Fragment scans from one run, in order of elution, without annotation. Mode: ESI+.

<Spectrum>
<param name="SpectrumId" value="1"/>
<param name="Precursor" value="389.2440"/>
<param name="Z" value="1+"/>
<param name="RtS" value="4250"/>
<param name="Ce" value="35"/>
<peak_mz>114.0009 130.0053 141.9317 158.9636 184.0778 260.2266 371.3246 372.2978</peak_mz>
<int>49 280 173 999 241 119 55 355</int>
</Spectrum>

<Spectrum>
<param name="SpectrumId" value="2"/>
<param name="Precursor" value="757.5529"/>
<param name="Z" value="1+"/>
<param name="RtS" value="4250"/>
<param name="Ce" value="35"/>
<peak_mz>389.1990 419.2371 477.1729 497.5346 507.5158 524.9011 564.4903 598.9992 610.4715 682.0363 688.9304 694.9632 695.5850 710.2551 721.6459 723.5391 725.5033 739.6118 740.6312</peak_mz>
<int>44 170 104 47 64 101 55 47 999 70 63 57 64 44 76 88 44 210 64</int>
</Spectrum>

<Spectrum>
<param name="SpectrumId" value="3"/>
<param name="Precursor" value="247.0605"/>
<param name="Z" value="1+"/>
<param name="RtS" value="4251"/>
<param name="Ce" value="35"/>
<peak_mz>231.9988</peak_mz>
<int>999</int>
</Spectrum>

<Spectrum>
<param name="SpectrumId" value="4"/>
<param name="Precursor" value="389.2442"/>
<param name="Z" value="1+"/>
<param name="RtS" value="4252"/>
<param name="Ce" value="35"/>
<peak_mz>130.0161 141.9298 158.9759 184.0014 260.2700 372.3872</peak_mz>
<int>255 141 999 263 59 190</int>
</Spectrum>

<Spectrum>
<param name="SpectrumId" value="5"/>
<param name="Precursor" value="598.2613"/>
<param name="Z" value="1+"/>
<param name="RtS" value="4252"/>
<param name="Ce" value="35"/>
<peak_mz>469.3224 491.3021 505.2474 523.3808 566.3155 580.3605</peak_mz>
<int>54 72 44 104 999 88</int>
</Spectrum>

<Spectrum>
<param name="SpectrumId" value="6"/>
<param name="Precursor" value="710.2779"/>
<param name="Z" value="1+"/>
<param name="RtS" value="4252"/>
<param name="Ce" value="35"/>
<peak_mz>446.2144 478.3259 581.2056 635.4037</peak_mz>
<int>54 78 999 229</int>
</Spectrum>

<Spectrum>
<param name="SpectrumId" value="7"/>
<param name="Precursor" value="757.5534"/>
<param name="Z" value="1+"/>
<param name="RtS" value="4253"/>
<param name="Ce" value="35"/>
<peak_mz>477.3730 610.3462 628.4957 641.8469 686.9744 730.5501 739.6292</peak_mz>
<int>47 999 62 49 59 43 69</int>
</Spectrum>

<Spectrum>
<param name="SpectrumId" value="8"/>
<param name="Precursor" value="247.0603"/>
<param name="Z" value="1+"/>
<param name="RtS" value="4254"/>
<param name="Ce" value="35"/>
<peak_mz>232.0250</peak_mz>
<int>999</int>
</Spectrum>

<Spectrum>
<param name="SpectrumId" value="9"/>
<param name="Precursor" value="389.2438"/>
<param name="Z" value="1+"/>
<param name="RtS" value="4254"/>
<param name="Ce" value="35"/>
<peak_mz>129.9967 142.0166 158.9452 184.0100 372.1946</peak_mz>
<int>218 142 999 264 178</int>
</Spectrum>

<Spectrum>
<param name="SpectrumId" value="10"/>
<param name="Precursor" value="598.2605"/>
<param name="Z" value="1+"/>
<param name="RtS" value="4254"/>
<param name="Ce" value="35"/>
<peak_mz>491.2378 523.3789 566.3985 580.3610</peak_mz>
<int>60 108 999 87</int>
</Spectrum>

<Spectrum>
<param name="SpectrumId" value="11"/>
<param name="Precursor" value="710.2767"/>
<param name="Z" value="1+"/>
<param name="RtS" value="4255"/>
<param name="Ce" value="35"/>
<peak_mz>446.2500 478.3563 581.1882 635.4036</peak_mz>
<int>43 85 999 215</int>
</Spectrum>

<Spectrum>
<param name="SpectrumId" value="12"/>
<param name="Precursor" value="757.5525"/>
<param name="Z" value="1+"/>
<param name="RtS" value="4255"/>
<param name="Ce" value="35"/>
<peak_mz>386.1983 595.0786 610.3848 656.5505 660.3185 683.6936 711.2631 718.8843 739.4149</peak_mz>
<int>66 87 999 43 54 55 41 43 107</int>
</Spectrum>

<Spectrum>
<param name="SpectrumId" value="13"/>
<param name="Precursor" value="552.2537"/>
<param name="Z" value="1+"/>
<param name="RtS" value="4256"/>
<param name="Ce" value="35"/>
<peak_mz>372.3362 405.2664 406.3071 423.1684 449.3745 477.2526 478.3301 534.3394 535.3251</peak_mz>
<int>270 999 126 134 44 744 44 656 184</int>
</Spectrum>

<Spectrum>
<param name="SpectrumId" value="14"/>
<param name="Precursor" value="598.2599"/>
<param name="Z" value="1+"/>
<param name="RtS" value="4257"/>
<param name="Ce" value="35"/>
<peak_mz>491.2529 522.6830 523.4308 566.4037 580.2562</peak_mz>
<int>44 55 77 999 59</int>
</Spectrum>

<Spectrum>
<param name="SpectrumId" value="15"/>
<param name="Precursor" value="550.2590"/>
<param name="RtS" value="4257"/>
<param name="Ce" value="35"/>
<peak_mz>372.2725 403.2706 404.2908 421.1836 475.2623 532.3450</peak_mz>
<int>214 999 44 99 659 498</int>
</Spectrum>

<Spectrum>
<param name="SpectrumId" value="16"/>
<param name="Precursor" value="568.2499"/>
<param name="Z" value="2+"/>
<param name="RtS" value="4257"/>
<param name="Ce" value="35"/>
<peak_mz>181.0295 308.2137 310.1956 355.1802 387.3348 388.4015 397.5158 402.0958 403.3514 421.2258 430.2023 464.3201 490.6313 491.4019 492.2541 493.4403 494.6960 502.9546 503.7874 521.9216 530.6257 532.3938 533.4866 536.7667 549.5266 550.3279 558.5060 559.3115 560.0075 706.2808 808.5180 824.3289 826.3912 827.4174 861.6254 914.4624</peak_mz>
<int>95 62 219 79 62 216 188 72 62 121 102 90 70 91 445 401 476 70 238 115 480 71 127 68 232 577 548 999 97 109 154 69 550 73 80 65</int>
</Spectrum>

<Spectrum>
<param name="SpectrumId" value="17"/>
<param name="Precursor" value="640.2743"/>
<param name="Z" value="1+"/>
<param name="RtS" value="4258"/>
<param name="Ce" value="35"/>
<peak_mz>313.3013 331.1482 405.3246 494.1118 511.1870 565.4080 621.7173 622.3346</peak_mz>
<int>48 192 382 139 999 271 41 140</int>
</Spectrum>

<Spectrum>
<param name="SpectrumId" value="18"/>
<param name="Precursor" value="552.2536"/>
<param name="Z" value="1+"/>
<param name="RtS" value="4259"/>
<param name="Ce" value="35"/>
<peak_mz>372.3285 405.2785 406.2787 423.1024 477.2546 534.2884</peak_mz>
<int>195 999 45 99 568 454</int>
</Spectrum>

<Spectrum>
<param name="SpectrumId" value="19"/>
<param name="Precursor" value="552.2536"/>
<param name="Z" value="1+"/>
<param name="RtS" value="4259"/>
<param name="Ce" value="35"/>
<peak_mz>372.3687 405.3027 406.2799 423.1567 477.2499 534.3507 535.3074</peak_mz>
<int>188 999 87 144 558 468 123</int>
</Spectrum>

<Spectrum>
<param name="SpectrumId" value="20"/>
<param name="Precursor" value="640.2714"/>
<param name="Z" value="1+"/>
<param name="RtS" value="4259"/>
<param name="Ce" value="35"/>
<peak_mz>313.2828 331.1426 405.2958 494.2443 511.1934 565.3078 622.2110</peak_mz>
<int>45 206 201 128 999 307 201</int>
</Spectrum>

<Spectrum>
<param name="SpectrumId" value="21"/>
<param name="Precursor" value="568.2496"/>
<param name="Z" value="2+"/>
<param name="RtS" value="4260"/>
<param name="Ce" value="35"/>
<peak_mz>181.0358 257.1369 308.2507 310.2199 355.1221 388.3393 397.3242 421.3302 430.1785 443.3347 465.4128 468.8591 485.8069 490.5959 491.3212 492.2412 493.2711 494.6389 495.3832 502.8531 503.7940 520.9831 521.8190 524.3860 529.7397 530.8416 536.7829 546.3967 549.5057 550.3603 558.4740 559.3051 706.3771 808.5502 825.5094 826.4802</peak_mz>
<int>66 46 80 178 102 106 204 80 103 44 55 61 53 89 73 360 204 423 55 98 215 43 94 45 61 406 53 82 139 371 441 999 126 95 69 505</int>
</Spectrum>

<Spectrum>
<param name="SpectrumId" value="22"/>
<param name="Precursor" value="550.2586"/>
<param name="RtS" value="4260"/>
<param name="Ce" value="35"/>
<peak_mz>277.2113 372.3065 403.3176 421.2750 475.2309 532.3139</peak_mz>
<int>43 153 999 122 447 342</int>
</Spectrum>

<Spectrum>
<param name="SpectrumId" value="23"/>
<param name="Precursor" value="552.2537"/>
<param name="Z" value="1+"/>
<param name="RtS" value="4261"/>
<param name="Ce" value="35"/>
<peak_mz>372.3640 405.2737 423.0914 477.2507 534.3224</peak_mz>
<int>128 999 99 400 324</int>
</Spectrum>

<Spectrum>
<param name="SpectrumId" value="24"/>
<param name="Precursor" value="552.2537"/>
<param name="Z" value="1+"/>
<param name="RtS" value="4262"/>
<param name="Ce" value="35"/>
<peak_mz>372.3577 405.3333 406.3121 423.1481 477.2471 534.3633 535.3002</peak_mz>
<int>122 999 71 132 406 311 98</int>
</Spectrum>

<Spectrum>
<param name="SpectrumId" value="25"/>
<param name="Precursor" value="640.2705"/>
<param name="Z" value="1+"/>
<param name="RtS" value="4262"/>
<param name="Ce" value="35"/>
<peak_mz>313.2667 331.1423 405.3287 493.5224 494.1323 511.2322 565.3231 622.1546</peak_mz>
<int>62 227 101 44 123 999 321 182</int>
</Spectrum>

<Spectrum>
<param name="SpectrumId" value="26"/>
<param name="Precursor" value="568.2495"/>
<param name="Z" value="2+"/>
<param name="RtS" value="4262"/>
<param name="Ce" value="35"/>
<peak_mz>180.8159 257.1609 308.1429 310.1151 355.1154 388.3902 397.4125 402.1193 421.1299 430.0461 485.0538 491.1583 492.2788 493.4104 494.7337 502.7515 503.7420 521.7311 529.9999 530.8937 533.2416 537.0795 546.3704 549.3229 550.3690 558.4846 559.3531 706.3482 751.4677 808.6119 824.5542 826.4002 827.4007 861.4952 914.5081</peak_mz>
<int>56 64 61 214 106 60 232 64 42 146 48 85 169 131 324 93 260 167 95 355 85 55 45 81 339 447 999 177 43 99 72 499 47 70 47</int>
</Spectrum>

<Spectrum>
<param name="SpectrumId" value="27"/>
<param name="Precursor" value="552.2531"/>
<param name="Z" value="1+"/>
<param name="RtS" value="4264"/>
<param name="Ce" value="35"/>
<peak_mz>372.3943 405.3017 423.2202 477.1923 534.2842</peak_mz>
<int>111 999 103 350 278</int>
</Spectrum>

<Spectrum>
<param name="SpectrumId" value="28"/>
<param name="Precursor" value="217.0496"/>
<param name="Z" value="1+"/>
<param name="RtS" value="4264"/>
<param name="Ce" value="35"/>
<peak_mz>160.9787 172.9686 188.9552 201.9744</peak_mz>
<int>93 127 519 999</int>
</Spectrum>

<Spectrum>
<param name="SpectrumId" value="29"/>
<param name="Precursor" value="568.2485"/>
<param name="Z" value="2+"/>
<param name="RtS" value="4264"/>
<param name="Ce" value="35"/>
<peak_mz>180.9698 257.1469 310.1226 355.0993 397.4045 398.4986 430.1344 491.0323 493.2342 494.3258 494.9343 503.6695 504.2959 521.8282 530.9363 537.4488 550.3717 559.2529 559.9187 706.4113 808.5390 825.8340 826.4703 827.4779 861.5429</peak_mz>
<int>60 63 162 80 113 41 97 101 53 83 298 226 69 94 344 64 193 999 252 83 94 60 369 131 40</int>
</Spectrum>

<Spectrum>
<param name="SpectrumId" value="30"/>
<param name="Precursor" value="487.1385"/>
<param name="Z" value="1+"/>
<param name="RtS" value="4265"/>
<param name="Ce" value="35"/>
<peak_mz>469.3070</peak_mz>
<int>999</int>
</Spectrum>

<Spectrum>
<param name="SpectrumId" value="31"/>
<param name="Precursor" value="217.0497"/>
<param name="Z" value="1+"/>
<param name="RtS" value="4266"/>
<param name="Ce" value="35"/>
<peak_mz>160.9534 173.0681 188.9855 201.9809</peak_mz>
<int>65 138 331 999</int>
</Spectrum>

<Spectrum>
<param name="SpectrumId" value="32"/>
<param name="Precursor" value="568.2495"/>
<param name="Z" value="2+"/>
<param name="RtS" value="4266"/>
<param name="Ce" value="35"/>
<peak_mz>181.0380 257.1367 310.0441 355.1352 388.3589 397.3596 398.3346 430.1360 491.4266 493.1889 494.6339 495.3531 503.8718 521.7123 530.7276 531.4328 533.5741 537.6689 546.1156 550.2993 559.2484 559.8970 706.3353 707.5555 808.4148 826.4745 827.5612 861.5906</peak_mz>
<int>42 49 177 89 45 154 43 88 41 60 315 92 297 118 226 103 48 63 55 145 999 174 92 47 59 366 166 55</int>
</Spectrum>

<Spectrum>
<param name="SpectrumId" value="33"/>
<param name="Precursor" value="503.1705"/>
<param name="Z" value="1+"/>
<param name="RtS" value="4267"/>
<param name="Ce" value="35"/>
<peak_mz>245.1857 251.0749 274.0747 292.8785 307.1713 309.2545 323.2056 349.3598 364.9966 383.0919 394.7378 398.9495 427.2014 456.9492 459.4698 462.3068 467.0458 471.3590 472.9520 480.7266 481.5582 484.3750 485.2089 486.9460 488.1289 489.0712 494.0410 494.9788</peak_mz>
<int>442 161 160 147 123 148 85 248 135 999 193 97 442 290 97 252 135 656 160 163 263 309 569 148 759 147 583 216</int>
</Spectrum>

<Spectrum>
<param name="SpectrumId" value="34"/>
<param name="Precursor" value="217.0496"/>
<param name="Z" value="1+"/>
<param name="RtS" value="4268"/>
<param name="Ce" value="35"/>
<peak_mz>160.9942 172.9895 188.9666 201.9508</peak_mz>
<int>49 140 222 999</int>
</Spectrum>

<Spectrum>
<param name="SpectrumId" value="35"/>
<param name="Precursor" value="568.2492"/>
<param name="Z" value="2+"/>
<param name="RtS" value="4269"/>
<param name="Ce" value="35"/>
<peak_mz>181.0829 257.1935 310.0822 355.1784 397.5021 430.1260 484.9476 491.2593 493.4152 494.8591 503.6574 504.3022 521.8735 530.7687 531.4370 533.5543 537.7018 546.2663 550.3301 559.2651 559.9521 706.3499 808.5009 809.4911 825.9234 826.5361 827.5103 861.4872</peak_mz>
<int>57 65 167 79 113 86 45 62 62 339 226 82 135 217 98 43 50 58 162 999 208 82 64 53 84 315 136 72</int>
</Spectrum>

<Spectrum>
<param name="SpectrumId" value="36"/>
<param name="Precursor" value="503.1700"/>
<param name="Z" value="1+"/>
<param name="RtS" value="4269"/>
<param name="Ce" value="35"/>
<peak_mz>245.1588 273.1080 274.0721 275.3048 277.2686 285.2929 319.2543 339.4139 348.3505 352.3733 357.0546 364.0869 364.9674 366.1660 381.4056 382.8733 385.8799 386.9041 394.6803 399.3836 405.3894 413.4681 438.2864 439.9271 446.6845 453.4070 457.2890 462.7410 467.2932 471.5064 473.4783 475.1429 485.2663 488.1791 489.1062 493.8198</peak_mz>
<int>150 153 97 224 106 114 172 124 106 96 159 97 589 124 245 999 141 96 150 141 123 141 114 106 132 264 509 114 105 166 168 246 575 827 166 403</int>
</Spectrum>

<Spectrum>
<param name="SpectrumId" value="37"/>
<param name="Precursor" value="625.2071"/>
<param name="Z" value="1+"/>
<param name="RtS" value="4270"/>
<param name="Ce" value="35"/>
<peak_mz>218.1418 223.1353 271.1599 305.1795 309.2062 331.2090 363.4072 417.9453 435.2560 461.3937 469.3961 477.3544 478.2637 486.4661 487.3121 495.2498 500.8278 501.7796 504.4121 517.1111 541.4206 549.3991 560.2292 560.8603 561.9998 563.4788 564.2269 565.6413 579.1439 587.1736 587.8282 589.3641 606.4152 607.3766 608.3373 609.3613</peak_mz>
<int>77 57 77 49 63 58 111 57 75 49 127 455 189 49 201 79 76 277 106 266 78 135 114 150 109 139 51 231 290 173 95 164 401 999 124 49</int>
</Spectrum>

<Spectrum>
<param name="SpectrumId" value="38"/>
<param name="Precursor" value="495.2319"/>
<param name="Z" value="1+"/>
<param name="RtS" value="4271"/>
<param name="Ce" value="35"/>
<peak_mz>217.1102 243.2027 253.1061 277.2026 366.2202 477.2534 478.2410</peak_mz>
<int>315 114 124 60 999 102 49</int>
</Spectrum>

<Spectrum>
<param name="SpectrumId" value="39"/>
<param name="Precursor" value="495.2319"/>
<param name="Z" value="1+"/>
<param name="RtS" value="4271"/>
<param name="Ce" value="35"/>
<peak_mz>217.0595 218.0806 243.1503 253.0684 277.1750 366.1022 367.1090 477.1588 478.2327</peak_mz>
<int>303 40 73 118 49 999 370 84 92</int>
</Spectrum>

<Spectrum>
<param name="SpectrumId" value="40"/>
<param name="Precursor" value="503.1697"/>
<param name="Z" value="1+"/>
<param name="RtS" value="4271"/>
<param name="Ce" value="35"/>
<peak_mz>176.9193 217.1956 246.1869 287.1335 310.0985 312.9424 319.1004 337.2650 339.3785 363.9049 373.4612 380.0384 382.9346 393.3054 394.2367 396.9446 399.2873 404.3784 417.4813 443.5011 460.7108 462.3113 469.5235 471.4836 472.2923 474.4944 484.1349 485.4300 488.0713 489.4400 494.1274</peak_mz>
<int>114 137 195 125 210 102 102 189 141 263 102 195 480 126 415 102 102 222 152 161 280 166 153 293 126 161 114 980 999 187 237</int>
</Spectrum>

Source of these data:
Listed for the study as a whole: Petroselinum crispum, blank sample
Acquired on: LTQ-FT (Thermo Fisher Scientific)
Sample: treatment: cultivation shelf grown, 34S labeled; tissue: root; organism: Petroselinum crispum
Study: LC-MS analysis of parsley
Repository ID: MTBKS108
